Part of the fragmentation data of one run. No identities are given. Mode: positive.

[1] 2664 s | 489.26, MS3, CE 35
strong (>30%): 245.134

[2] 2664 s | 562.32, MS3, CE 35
strong (>30%): 534.419
medium (5-30%): 349.225 392.305 415.221 420.203 463.091 475.197 491.387 517.345 544.414
weak (<5%): 245.146 316.391 489.513 493.438

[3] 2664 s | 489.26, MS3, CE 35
strong (>30%): 245.101

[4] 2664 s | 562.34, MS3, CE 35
strong (>30%): 534.411
medium (5-30%): 245.081 349.130 392.229 415.264 420.194 463.270 491.363 517.433 544.325
weak (<5%): 217.281 364.149

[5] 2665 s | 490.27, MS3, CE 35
strong (>30%): 245.123 246.118

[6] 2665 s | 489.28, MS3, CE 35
strong (>30%): 245.156
weak (<5%): 342.145

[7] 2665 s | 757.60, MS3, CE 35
strong (>30%): 697.128
medium (5-30%): 669.114 685.678 691.029 691.719 703.110 745.573 746.544
weak (<5%): 310.352 470.125 653.146 719.515 741.831

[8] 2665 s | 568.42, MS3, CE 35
strong (>30%): 523.119
medium (5-30%): 310.259 359.792 360.564 374.132 469.950 518.752 523.974 526.358 531.599 559.744
weak (<5%): 511.459 554.818 557.037

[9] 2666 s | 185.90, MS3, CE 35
strong (>30%): 158.028

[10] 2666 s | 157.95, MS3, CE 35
strong (>30%): 85.987 101.902
medium (5-30%): 89.945
weak (<5%): 73.837

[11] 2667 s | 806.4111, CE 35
strong (>30%): 489.284 562.348
medium (5-30%): 245.175 534.396 560.336
weak (<5%): 392.255 420.301 659.376 788.503

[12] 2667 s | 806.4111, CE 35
strong (>30%): 489.290 562.351
medium (5-30%): 245.114 490.296 534.313 560.345 561.635 563.401 788.387
weak (<5%): 392.337 659.402

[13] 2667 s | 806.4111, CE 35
strong (>30%): 489.301 490.288 563.319
medium (5-30%): 245.151 246.206 491.297 535.363 560.455 561.379 562.366 564.379 660.510 789.428
weak (<5%): 393.312

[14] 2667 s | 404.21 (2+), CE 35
strong (>30%): 245.187 560.338 562.260
medium (5-30%): 219.089 246.290 247.129 318.147 330.279 394.893 489.311 534.234 563.282 659.411 660.432

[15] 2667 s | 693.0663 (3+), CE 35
strong (>30%): 642.574 660.238 660.925 833.480 909.949 941.452 966.510 989.908 1936.999 1972.361 1981.681 1986.028 1988.801 1997.927

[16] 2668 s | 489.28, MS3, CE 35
strong (>30%): 245.027

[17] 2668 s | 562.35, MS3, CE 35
strong (>30%): 534.375
medium (5-30%): 349.052 392.188 415.161 420.141 463.265 475.169 491.374 493.259 517.327 544.428
weak (<5%): 245.106 316.212

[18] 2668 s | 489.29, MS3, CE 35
strong (>30%): 245.154

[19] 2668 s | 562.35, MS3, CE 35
strong (>30%): 491.282 534.425
medium (5-30%): 245.108 392.258 415.265 420.176 463.208 475.325 489.271 493.257 517.268 544.376
weak (<5%): 294.910 349.318

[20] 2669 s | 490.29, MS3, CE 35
strong (>30%): 245.122 246.163
weak (<5%): 343.264

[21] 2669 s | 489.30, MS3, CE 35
strong (>30%): 245.176

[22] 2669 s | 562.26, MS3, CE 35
strong (>30%): 491.313 534.329
medium (5-30%): 245.091 349.262 392.256 420.357 463.257 489.306 493.402 517.248 544.301
weak (<5%): 262.183 415.578 475.005

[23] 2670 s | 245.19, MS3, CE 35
strong (>30%): 148.025 227.160
medium (5-30%): 70.067 199.034 217.011 228.312
weak (<5%): 130.101

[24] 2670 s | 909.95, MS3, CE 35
strong (>30%): 895.855
medium (5-30%): 371.199 689.926 703.516 718.521 725.565 775.189 879.910 887.170 888.428 891.808 892.518 896.557 901.598

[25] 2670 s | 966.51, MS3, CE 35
strong (>30%): 909.779 952.136 952.817
medium (5-30%): 703.712 810.463 827.203 888.536 910.656 938.617 942.777 944.478
weak (<5%): 624.641 718.022 851.535

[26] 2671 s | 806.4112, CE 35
strong (>30%): 489.319 490.301 491.374 561.349 563.367
medium (5-30%): 245.130 246.142 535.447 536.409 560.316 562.320 564.354 790.439
weak (<5%): 789.479

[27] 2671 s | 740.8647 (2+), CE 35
strong (>30%): 610.883 976.594 1200.634 1218.526
medium (5-30%): 263.118 487.322 588.196 658.313 714.555 793.330 875.371 893.685 903.918 958.336

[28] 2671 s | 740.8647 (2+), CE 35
strong (>30%): 611.086 976.591 1200.520 1218.571
medium (5-30%): 263.061 588.400 714.414 875.524 893.428 958.477 977.602 1071.564 1201.625 1219.731

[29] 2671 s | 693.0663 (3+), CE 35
strong (>30%): 660.509 909.881 966.189 966.827 1994.636 1997.455
medium (5-30%): 607.053 642.509 654.661 770.700 941.408 1969.768 1980.510 1987.558

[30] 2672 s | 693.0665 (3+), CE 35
strong (>30%): 660.458 909.853 941.521 966.114 966.778 990.039 1948.945 1969.779 1973.578 1977.850
medium (5-30%): 654.658 770.588 975.336 1879.935

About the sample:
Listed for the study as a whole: food metagenome, blank sample
Mass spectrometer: LTQ-FT (Thermo Fisher Scientific)
Run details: food: Cheese (Parmesan); organism: food metagenome
Study: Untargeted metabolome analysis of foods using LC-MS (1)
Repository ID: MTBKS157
